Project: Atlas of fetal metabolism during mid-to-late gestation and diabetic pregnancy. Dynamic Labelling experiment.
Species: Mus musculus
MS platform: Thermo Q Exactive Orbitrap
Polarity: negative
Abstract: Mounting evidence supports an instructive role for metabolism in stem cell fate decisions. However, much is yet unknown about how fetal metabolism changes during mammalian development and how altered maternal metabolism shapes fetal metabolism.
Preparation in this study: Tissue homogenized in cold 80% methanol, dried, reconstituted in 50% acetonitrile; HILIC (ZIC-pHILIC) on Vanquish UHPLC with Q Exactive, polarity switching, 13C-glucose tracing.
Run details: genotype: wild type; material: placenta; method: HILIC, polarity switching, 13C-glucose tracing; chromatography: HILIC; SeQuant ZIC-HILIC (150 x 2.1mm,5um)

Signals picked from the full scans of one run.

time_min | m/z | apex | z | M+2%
12.61 | 156.954 | 2.1e4 | - | -
12.61 | 131.035 | 1.7e4 | - | -
12.61 | 242.872 | 1.2e4 | - | -
12.61 | 200.956 | 1.1e4 | - | -
12.61 | 342.871 | 1.1e4 | - | -
12.61 | 382.864 | 1.1e4 | - | -
12.61 | 198.077 | 9.0e3 | - | -
12.61 | 416.852 | 8.6e3 | - | -
12.61 | 149.059 | 8.5e3 | - | -
12.67 | 270.888 | 8.8e3 | - | -
12.67 | 377.141 | 8.2e3 | - | -
12.72 | 386.007 | 1.3e5 | - | -
12.72 | 172.060 | 8.4e4 | - | -
12.72 | 407.989 | 8.3e4 | - | -
12.72 | 323.071 | 6.4e4 | - | -
12.72 | 111.007 | 5.8e4 | - | -
12.72 | 146.044 | 5.1e4 | - | -
12.72 | 336.898 | 1.3e4 | - | -
12.72 | 154.050 | 1.2e4 | - | -
12.78 | 110.023 | 8.0e4 | - | -
12.78 | 407.900 | 8.9e3 | - | -
12.83 | 156.943 | 2.3e4 | - | -
12.83 | 116.919 | 1.3e4 | - | -
12.83 | 253.086 | 1.1e4 | - | -
12.83 | 260.128 | 1.1e4 | - | -
12.89 | 145.090 | 4.6e4 | - | -
12.89 | 145.089 | 1.9e4 | - | -
12.89 | 186.112 | 1.7e4 | - | -
12.89 | 448.989 | 1.2e4 | - | -
12.89 | 488.981 | 1.2e4 | - | -
12.89 | 583.071 | 1.1e4 | - | -
12.89 | 264.160 | 1.1e4 | - | -
12.89 | 172.991 | 9.3e3 | - | -
12.94 | 115.919 | 1.3e5 | - | -
12.94 | 230.075 | 1.2e5 | - | -
12.94 | 265.056 | 1.1e5 | - | -
12.94 | 459.141 | 9.0e4 | - | -
12.94 | 419.149 | 8.8e4 | - | -
12.94 | 251.062 | 7.7e4 | - | -
12.94 | 525.112 | 7.5e4 | - | -
12.94 | 353.177 | 6.9e4 | - | -
12.94 | 223.087 | 6.7e4 | - | -
12.94 | 356.185 | 6.5e4 | 1 | -
12.94 | 287.038 | 6.5e4 | - | -
12.94 | 181.058 | 5.9e4 | - | -
12.94 | 300.054 | 5.9e4 | - | -
12.94 | 143.081 | 5.6e4 | - | -
12.94 | 440.104 | 5.3e4 | - | -
12.94 | 235.120 | 5.3e4 | - | -
12.94 | 334.141 | 5.1e4 | - | -
12.94 | 374.133 | 5.1e4 | - | -
12.94 | 327.030 | 5.0e4 | - | -
12.94 | 269.072 | 4.9e4 | - | -
12.94 | 372.999 | 4.8e4 | - | -
12.94 | 565.105 | 4.8e4 | - | -
12.94 | 263.080 | 4.1e4 | - | -
12.94 | 307.028 | 3.9e4 | - | -
12.94 | 199.069 | 3.4e4 | - | -
12.94 | 455.126 | 3.3e4 | - | -
12.94 | 433.143 | 3.2e4 | - | -
12.94 | 141.066 | 3.2e4 | - | -
12.94 | 205.076 | 2.9e4 | - | -
12.94 | 480.097 | 2.9e4 | - | -
12.94 | 477.106 | 2.9e4 | - | -
12.94 | 412.992 | 2.9e4 | - | -
12.94 | 329.159 | 2.5e4 | - | -
12.94 | 693.199 | 2.5e4 | - | -
12.94 | 393.002 | 2.4e4 | - | -
12.94 | 225.082 | 2.1e4 | - | -
12.94 | 267.036 | 2.1e4 | - | -
12.94 | 457.018 | 1.9e4 | - | -
12.94 | 541.086 | 1.8e4 | - | -
12.94 | 301.065 | 1.8e4 | - | -
12.94 | 329.051 | 1.7e4 | - | -
12.94 | 163.047 | 1.5e4 | - | -
12.94 | 165.063 | 1.5e4 | - | -
12.94 | 482.972 | 1.5e4 | - | -
12.94 | 581.078 | 1.5e4 | - | -
12.94 | 341.057 | 1.4e4 | - | -
12.94 | 561.089 | 1.2e4 | - | -
12.94 | 647.051 | 1.2e4 | - | -
12.94 | 114.957 | 1.2e4 | - | -
12.94 | 269.102 | 9.0e3 | - | -
12.94 | 262.144 | 8.8e3 | - | -
12.99 | 146.094 | 6.1e4 | - | -
12.99 | 337.185 | 3.6e4 | - | -
12.99 | 188.034 | 3.1e4 | - | -
12.99 | 631.077 | 2.9e4 | - | -
12.99 | 406.018 | 2.5e4 | - | -
12.99 | 475.115 | 1.8e4 | - | -
12.99 | 236.104 | 1.6e4 | - | -
12.99 | 255.039 | 1.5e4 | - | -
12.99 | 386.181 | 1.3e4 | - | -
12.99 | 363.038 | 1.2e4 | - | -
12.99 | 379.041 | 1.2e4 | - | -
12.99 | 331.046 | 1.1e4 | - | -
12.99 | 173.092 | 1.1e4 | - | -
12.99 | 281.150 | 9.9e3 | - | -
12.99 | 158.081 | 9.1e3 | - | -
12.99 | 128.070 | 8.9e3 | - | -
12.99 | 476.081 | 8.5e3 | - | -
12.99 | 343.063 | 7.3e3 | - | -
13.05 | 397.018 | 9.9e4 | 1 | -
13.05 | 126.055 | 4.6e4 | - | -
13.05 | 210.085 | 2.4e4 | - | -
13.05 | 340.047 | 1.9e4 | - | -
13.05 | 546.068 | 1.9e4 | - | -
13.05 | 294.178 | 1.6e4 | - | -
13.05 | 671.069 | 1.5e4 | - | -
13.05 | 446.011 | 1.2e4 | - | -
13.05 | 369.043 | 1.1e4 | - | -
13.05 | 235.181 | 1.1e4 | - | -
13.05 | 226.108 | 1.0e4 | - | -
13.05 | 174.961 | 9.3e3 | - | -
13.11 | 462.990 | 6.5e4 | - | -
13.11 | 155.946 | 3.6e4 | - | -
13.11 | 502.982 | 3.5e4 | - | -
13.11 | 432.995 | 1.9e4 | - | -
13.11 | 478.963 | 1.8e4 | - | -
13.11 | 586.061 | 1.2e4 | - | -
13.11 | 518.955 | 1.1e4 | - | -
13.16 | 229.079 | 6.9e4 | - | -
13.16 | 194.090 | 6.2e4 | - | -
13.16 | 568.953 | 1.8e4 | - | -
13.16 | 108.044 | 9.9e3 | - | -
13.16 | 584.926 | 9.0e3 | - | -
13.16 | 461.159 | 8.9e3 | - | -
13.16 | 498.966 | 8.2e3 | - | -
13.21 | 156.951 | 1.3e4 | - | -
13.27 | 205.053 | 9.8e3 | - | -
13.27 | 280.881 | 9.6e3 | - | -
13.32 | 334.895 | 1.3e5 | - | -
13.32 | 350.869 | 3.9e4 | - | -
13.32 | 203.056 | 3.4e4 | - | -
13.32 | 304.900 | 2.5e4 | - | -
13.32 | 370.871 | 1.9e4 | - | -
13.32 | 238.928 | 1.3e4 | - | -
13.32 | 240.889 | 1.2e4 | - | -
13.32 | 350.859 | 9.3e3 | - | -
13.32 | 499.920 | 8.7e3 | - | -
13.32 | 236.920 | 8.2e3 | - | -
13.32 | 227.092 | 7.6e3 | - | -
13.38 | 232.924 | 8.6e4 | - | -
13.38 | 173.956 | 5.4e4 | - | -
13.38 | 589.909 | 1.1e4 | - | -
13.38 | 117.066 | 8.8e3 | - | -
13.38 | 244.874 | 8.2e3 | - | -
13.43 | 416.853 | 8.4e3 | - | -
13.49 | 341.190 | 4.6e4 | - | -
13.49 | 166.046 | 1.7e4 | - | -
13.49 | 215.092 | 8.3e3 | - | -
13.54 | 301.050 | 1.7e5 | 1 | -
13.54 | 369.197 | 8.4e4 | - | -
13.54 | 407.013 | 7.2e4 | - | -
13.54 | 174.101 | 3.9e4 | - | -
13.54 | 174.953 | 3.7e4 | - | -
13.54 | 293.062 | 3.5e4 | - | -
13.54 | 447.006 | 3.4e4 | - | -
13.54 | 384.191 | 3.4e4 | - | -
13.54 | 362.147 | 3.3e4 | - | -
13.54 | 284.071 | 2.8e4 | - | -
13.54 | 385.032 | 2.8e4 | - | -
13.54 | 413.161 | 2.7e4 | - | -
13.54 | 317.023 | 2.7e4 | - | -
13.54 | 337.026 | 2.6e4 | - | -
13.54 | 512.977 | 2.3e4 | - | -
13.54 | 422.987 | 2.0e4 | - | -
13.54 | 251.093 | 1.7e4 | - | -
13.54 | 424.121 | 1.5e4 | - | -
13.54 | 357.016 | 1.5e4 | - | -
13.54 | 377.018 | 1.2e4 | - | -
13.54 | 153.091 | 1.1e4 | - | -
13.54 | 528.951 | 1.0e4 | - | -
13.54 | 365.190 | 9.9e3 | - | -
13.54 | 253.044 | 8.7e3 | - | -
13.54 | 156.102 | 7.9e3 | - | -
13.59 | 156.076 | 1.0e5 | - | -
13.59 | 341.042 | 7.4e4 | - | -
13.59 | 391.179 | 3.4e4 | - | -
13.59 | 279.068 | 3.1e4 | - | -
13.59 | 315.044 | 3.0e4 | - | -
13.59 | 231.062 | 2.8e4 | - | -
13.59 | 384.129 | 2.8e4 | - | -
13.59 | 258.081 | 1.9e4 | - | -
13.59 | 211.059 | 1.8e4 | - | -
13.59 | 490.092 | 1.6e4 | - | -
13.59 | 251.052 | 1.4e4 | - | -
13.59 | 208.933 | 1.3e4 | - | -
13.59 | 367.021 | 1.3e4 | - | -
13.59 | 233.059 | 9.8e3 | - | -
13.59 | 350.042 | 9.2e3 | - | -
13.59 | 97.028 | 8.1e3 | - | -
13.65 | 192.102 | 9.2e3 | - | -
13.76 | 276.931 | 8.2e3 | - | -
13.76 | 235.133 | 8.0e3 | - | -
13.82 | 209.090 | 2.6e4 | - | -
13.82 | 221.154 | 1.8e4 | - | -
13.82 | 136.890 | 1.3e4 | - | -
13.82 | 149.059 | 9.7e3 | - | -
13.82 | 222.926 | 9.1e3 | - | -
